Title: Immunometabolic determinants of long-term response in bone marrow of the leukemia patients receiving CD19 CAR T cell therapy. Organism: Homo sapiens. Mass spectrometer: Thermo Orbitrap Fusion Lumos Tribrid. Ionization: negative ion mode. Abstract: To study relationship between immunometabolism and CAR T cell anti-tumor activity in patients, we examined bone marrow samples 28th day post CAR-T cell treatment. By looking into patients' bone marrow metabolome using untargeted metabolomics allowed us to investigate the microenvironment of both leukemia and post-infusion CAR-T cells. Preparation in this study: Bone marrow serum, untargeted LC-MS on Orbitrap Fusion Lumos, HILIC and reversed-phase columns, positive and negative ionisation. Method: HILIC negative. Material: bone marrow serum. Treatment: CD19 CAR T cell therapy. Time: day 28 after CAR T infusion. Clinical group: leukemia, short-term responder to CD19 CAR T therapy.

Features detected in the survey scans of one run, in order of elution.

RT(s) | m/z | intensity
605 | 231.0186 | 6.1e4
606 | 217.0259 | 9.1e4
609 | 490.9443 | 1.1e5
609 | 360.9768 | 9.8e4
609 | 224.9929 | 9.8e4
610 | 202.9874 | 3.1e5
610 | 247.0136 | 9.9e4
611 | 532.9819 | 1.1e6
611 | 390.9648 | 3.5e5
611 | 208.9310 | 1.5e5
611 | 690.9720 | 1.3e5
611 | 412.9447 | 7.8e4
611 | 536.9749 | 7.2e4
611 | 219.9990 | 6.8e4
611 | 220.9957 | 1.0e6
611 | 174.9925 | 5.2e5
612 | 548.9542 | 6.9e4
612 | 230.9802 | 1.2e5
612 | 292.9787 | 5.9e4
613 | 201.9575 | 1.3e5
613 | 215.9602 | 8.8e4
613 | 235.1213 | 6.9e4
618 | 142.0202 | 1.0e5
619 | 113.0243 | 7.1e4
621 | 142.0202 | 1.1e5
623 | 124.1221 | 8.2e5
624 | 73.0295 | 6.5e5
627 | 192.9586 | 6.7e4
628 | 299.0062 | 7.0e5
628 | 434.9304 | 1.1e5
632 | 124.1221 | 7.5e5
632 | 73.0295 | 6.4e5
633 | 276.9407 | 2.5e5
633 | 368.8995 | 6.1e4
634 | 73.0296 | 6.3e5
634 | 88.9881 | 6.9e4
637 | 283.0286 | 6.5e4
637 | 358.9444 | 9.6e4
638 | 292.9137 | 6.9e4
644 | 73.0294 | 6.5e5
644 | 141.0202 | 1.3e5
644 | 141.0218 | 8.4e4
645 | 124.1221 | 7.6e5
653 | 73.0294 | 6.3e5
662 | 124.1219 | 8.0e5
662 | 73.0294 | 6.4e5
666 | 129.0557 | 2.2e5
668 | 381.0094 | 1.9e5
669 | 101.0244 | 2.4e5
681 | 124.0404 | 1.2e5
684 | 233.9785 | 1.1e5
686 | 73.0296 | 6.6e5
687 | 121.0295 | 2.5e5
688 | 73.0294 | 6.6e5
688 | 75.0089 | 2.8e5
688 | 236.9712 | 9.0e4
689 | 129.0557 | 2.2e5
690 | 122.0247 | 8.4e4
691 | 234.9758 | 2.4e5
694 | 124.1219 | 7.8e5
694 | 115.0400 | 1.9e5
696 | 210.9100 | 9.2e4
701 | 75.0087 | 3.0e5
701 | 101.0244 | 2.6e5
701 | 119.0349 | 2.2e5
702 | 112.9890 | 1.6e5
702 | 314.9787 | 1.4e5
703 | 142.0202 | 1.5e5
704 | 121.0295 | 2.6e5
705 | 75.0089 | 2.8e5
705 | 129.0557 | 2.4e5
705 | 248.9605 | 9.8e4
708 | 73.0294 | 7.2e5
709 | 101.0244 | 2.3e5
709 | 196.0482 | 5.9e4
710 | 121.0295 | 2.7e5
711 | 112.9890 | 1.9e5
711 | 268.9421 | 2.6e5
715 | 171.1027 | 3.9e5
715 | 208.9210 | 7.3e4
719 | 73.0294 | 7.5e5
722 | 282.9577 | 8.4e4
723 | 195.0448 | 8.9e5
723 | 305.0232 | 1.1e5
724 | 129.0557 | 2.4e5
724 | 260.9757 | 6.4e4
726 | 112.9879 | 2.0e5
726 | 141.0218 | 7.5e4
726 | 223.0200 | 1.2e5
726 | 171.0275 | 9.4e4
727 | 217.0266 | 7.7e4
729 | 132.8678 | 8.7e4
731 | 191.0198 | 4.5e5
731 | 178.9727 | 1.7e5
732 | 127.0012 | 9.1e4
734 | 73.0295 | 7.8e5
734 | 299.0298 | 1.1e5
738 | 141.0202 | 6.4e4
741 | 286.9508 | 8.9e4
745 | 73.0296 | 7.1e5
746 | 116.9287 | 1.0e6
746 | 73.0294 | 7.8e5
752 | 295.0048 | 6.6e4
752 | 273.8911 | 6.4e4
772 | 73.0294 | 8.2e5
772 | 336.9643 | 6.9e4
776 | 73.0294 | 8.2e5
782 | 73.0294 | 8.3e5
787 | 73.0294 | 8.3e5
787 | 195.9058 | 8.9e4
791 | 272.8832 | 1.2e5
792 | 73.0295 | 8.4e5
794 | 73.0294 | 8.5e5
794 | 194.9059 | 5.7e5
794 | 288.9090 | 1.3e5
800 | 73.0294 | 8.7e5
806 | 310.9022 | 3.5e5
806 | 311.9017 | 7.4e4
806 | 396.9310 | 6.5e4
807 | 208.9346 | 7.0e5
808 | 250.9817 | 9.5e4
808 | 209.9341 | 7.5e4
809 | 292.8915 | 7.8e5
809 | 370.8689 | 1.2e5
813 | 312.8990 | 5.9e4
814 | 73.0294 | 8.6e5
814 | 374.8947 | 2.3e5
815 | 293.8911 | 1.7e5
815 | 434.8616 | 1.1e5
818 | 286.9120 | 3.0e5
818 | 210.9315 | 2.9e5
822 | 294.8884 | 1.0e5
826 | 235.9536 | 8.5e4
827 | 73.0294 | 8.6e5
833 | 73.0294 | 8.8e5
834 | 316.9271 | 1.5e5
836 | 314.8735 | 1.2e5
840 | 73.0297 | 8.0e5
849 | 73.0296 | 8.4e5
851 | 73.0294 | 8.6e5
856 | 73.0295 | 8.7e5
857 | 113.9942 | 9.3e4
861 | 113.9941 | 1.2e5
864 | 73.0294 | 9.1e5
867 | 113.9941 | 1.7e5
881 | 73.0296 | 8.1e5
884 | 119.0349 | 2.5e5
887 | 73.0294 | 9.2e5
894 | 73.0294 | 9.2e5
894 | 113.9942 | 3.3e5
897 | 129.0557 | 2.6e5
897 | 136.9912 | 7.4e4
897 | 144.0455 | 9.4e5
897 | 121.0295 | 8.1e5
897 | 182.9886 | 2.4e5
897 | 143.0713 | 1.1e5
898 | 119.0169 | 1.0e6
898 | 155.0018 | 8.2e5
898 | 158.9391 | 7.4e5
899 | 179.0381 | 3.6e5
899 | 94.9806 | 3.1e5
